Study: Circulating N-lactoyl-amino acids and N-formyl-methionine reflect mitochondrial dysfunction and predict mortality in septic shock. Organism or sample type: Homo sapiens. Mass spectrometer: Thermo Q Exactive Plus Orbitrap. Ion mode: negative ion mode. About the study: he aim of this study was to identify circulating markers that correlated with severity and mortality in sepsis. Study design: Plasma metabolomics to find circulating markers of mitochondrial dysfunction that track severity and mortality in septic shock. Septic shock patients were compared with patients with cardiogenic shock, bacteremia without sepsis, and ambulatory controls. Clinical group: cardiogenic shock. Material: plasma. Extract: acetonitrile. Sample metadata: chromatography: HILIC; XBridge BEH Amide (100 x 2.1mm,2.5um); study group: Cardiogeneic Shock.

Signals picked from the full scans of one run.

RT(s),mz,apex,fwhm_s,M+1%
154,108.022,4.7e4,17,-
154,196.025,4.7e4,5,-
154,297.171,4.2e4,26,-
154,230.103,4.1e4,15,-
154,163.018,4.1e4,11,-
154,260.623,4.0e4,6,-
154,510.253,3.9e4,11,-
154,285.207,3.6e4,14,-
154,248.024,3.5e4,9,-
154,198.992,3.5e4,16,-
154,120.038,3.4e4,32,-
155,89.025,6.5e5,68,-
155,206.082,4.6e5,14,15
155,446.291,4.6e5,12,29
155,76.970,4.0e5,10,-
155,117.929,3.7e5,16,-
155,209.046,3.7e5,12,10
155,165.055,3.1e5,11,-
155,103.015,3.1e5,7,-
155,152.071,3.1e5,11,-
155,139.007,3.1e5,14,-
155,196.994,2.8e5,10,-
155,99.007,2.4e5,12,-
155,471.242,2.2e5,11,26
155,176.984,2.2e5,10,-
155,343.140,2.2e5,20,19
155,154.947,2.1e5,9,-
155,147.030,1.9e5,15,-
155,248.166,1.9e5,9,-
155,293.176,1.9e5,23,21
155,95.980,1.6e5,9,-
155,181.009,1.6e5,10,-
155,173.957,1.5e5,9,-
155,315.136,1.4e5,9,33
155,88.004,1.3e5,10,-
155,96.978,1.1e5,10,-
155,159.066,1.1e5,12,-
155,79.957,1.1e5,14,-
155,97.030,1.1e5,15,-
155,174.955,1.1e5,9,-
155,106.059,9.8e4,12,-
155,232.980,9.4e4,7,-
155,246.981,8.4e4,9,-
155,138.020,8.2e4,14,-
155,259.028,8.1e4,11,-
155,253.108,8.0e4,9,-
155,183.030,8.0e4,7,-
155,389.092,7.8e4,14,-
155,330.114,7.6e4,6,-
155,200.986,7.4e4,9,-
155,471.293,7.2e4,14,-
155,144.057,6.8e4,20,-
155,169.087,6.8e4,14,-
155,166.984,6.5e4,20,-
155,181.087,6.3e4,14,-
155,229.099,6.2e4,6,-
155,120.017,6.2e4,10,-
155,276.066,6.2e4,6,-
155,230.013,6.0e4,11,-
155,187.098,5.9e4,19,-
155,232.925,5.8e4,5,-
155,156.001,5.5e4,18,-
155,220.945,5.3e4,5,-
155,116.035,5.3e4,17,-
155,165.019,5.2e4,35,-
155,136.991,4.9e4,25,-
155,311.071,4.9e4,17,-
155,265.144,4.8e4,11,-
155,185.082,4.7e4,19,-
155,188.939,4.7e4,16,-
155,474.149,4.4e4,19,-
155,155.035,3.9e4,11,-
155,567.264,3.4e4,17,-
155,126.020,3.3e4,60,-
156,514.284,7.8e5,14,32
156,289.617,2.7e5,10,45
156,526.285,2.2e5,11,28
156,363.165,1.7e5,11,41
156,158.950,1.7e5,10,-
156,253.615,1.3e5,10,-
156,90.015,1.3e5,6,-
156,115.945,1.2e5,12,-
156,134.973,1.1e5,10,-
156,170.082,1.1e5,12,-
156,309.207,1.1e5,20,-
156,204.971,1.0e5,16,-
156,263.150,9.8e4,10,-
156,201.113,9.6e4,14,-
156,341.124,7.9e4,14,-
156,199.007,7.6e4,12,-
156,209.118,7.1e4,14,-
156,164.978,6.6e4,12,-
156,172.098,5.5e4,12,-
156,198.966,5.5e4,9,-
156,348.160,5.4e4,10,-
156,180.034,4.9e4,12,-
156,497.276,4.7e4,21,-
156,144.067,4.3e4,48,-
156,114.056,4.2e4,26,-
156,123.045,4.1e4,34,-
156,565.248,3.9e4,16,-
156,316.167,3.7e4,16,-
156,182.028,3.6e4,22,-
158,553.248,5.6e5,27,34
158,230.049,3.3e5,12,-
158,202.109,2.4e5,15,-
158,530.310,2.1e5,15,31
158,521.276,1.7e5,27,34
158,143.035,1.3e5,14,-
158,189.113,1.3e5,12,-
158,356.175,1.1e5,12,42
158,118.927,8.5e4,17,-
158,600.229,7.6e4,14,-
158,100.986,7.3e4,21,-
158,701.347,6.7e4,14,-
158,141.056,6.6e4,11,-
158,154.051,6.0e4,12,-
158,158.046,5.8e4,15,-
158,357.183,5.2e4,11,-
158,164.035,4.9e4,14,-
158,281.051,4.8e4,10,-
158,142.996,4.5e4,15,-
158,313.120,4.5e4,38,-
158,173.004,4.2e4,17,-
158,144.996,4.2e4,11,-
158,573.824,3.8e4,9,-
158,102.038,3.8e4,95,-
159,149.028,4.8e5,10,10
159,118.041,3.5e5,20,-
159,131.035,2.5e5,21,-
159,470.289,1.9e5,17,-
159,112.004,1.7e5,11,-
159,499.292,1.6e5,16,26
159,136.052,1.5e5,17,-
159,473.145,1.4e5,23,-
159,161.082,1.3e5,16,-
159,173.082,1.2e5,12,-
159,173.045,1.1e5,21,-
159,149.046,9.4e4,17,-
159,430.104,8.9e4,9,-
159,161.056,8.6e4,11,-
159,154.062,7.8e4,17,-
159,198.065,7.0e4,9,-
159,99.926,6.9e4,19,-
159,89.043,6.9e4,17,-
159,507.223,6.1e4,28,-
159,116.063,5.1e4,10,-
159,214.145,4.8e4,11,-
159,219.124,4.8e4,21,-
159,182.032,4.4e4,31,-
159,232.013,4.2e4,9,-
159,407.281,4.1e4,26,-
159,220.887,3.7e4,17,-
160,137.036,2.2e5,11,-
160,84.009,2.0e5,64,-
160,190.994,1.3e5,15,-
160,484.284,1.2e5,14,-
160,216.034,1.2e5,11,-
160,254.011,1.1e5,9,-
160,245.093,9.4e4,16,-
160,194.004,6.7e4,16,-
160,368.154,6.4e4,14,-
160,105.019,5.3e4,17,-
160,314.032,4.2e4,10,-
160,448.266,3.8e4,7,-
160,271.077,3.6e4,11,-
160,167.108,3.6e4,21,-
161,213.017,5.0e5,12,7
161,164.002,9.5e4,17,-
161,183.061,8.3e4,16,-
161,194.906,8.2e4,19,-
161,171.066,7.5e4,22,-
161,148.983,5.9e4,14,-
161,151.993,4.8e4,11,-
161,265.119,4.3e4,14,-
161,245.231,3.8e4,16,-
161,139.051,3.3e4,12,-
163,221.067,5.4e5,14,10
163,219.038,3.4e5,12,-
163,96.970,2.6e5,11,-
163,197.032,1.2e5,15,-
163,221.035,1.1e5,12,-
163,165.092,1.0e5,21,-
163,86.982,1.0e5,12,-
163,122.976,6.1e4,28,-
163,173.039,5.0e4,23,-
163,208.935,5.0e4,10,-
163,548.232,4.9e4,14,-
163,87.020,4.7e4,79,-
163,425.232,4.5e4,21,-
163,561.315,4.4e4,14,-
163,265.057,4.4e4,17,-
163,486.281,3.8e4,9,-
163,289.221,3.6e4,12,-
164,570.342,2.5e5,28,33
164,511.303,1.3e5,14,29
164,165.078,1.2e5,14,-
164,208.062,9.1e4,11,-
164,142.051,8.9e4,25,-
164,226.062,7.0e4,11,-
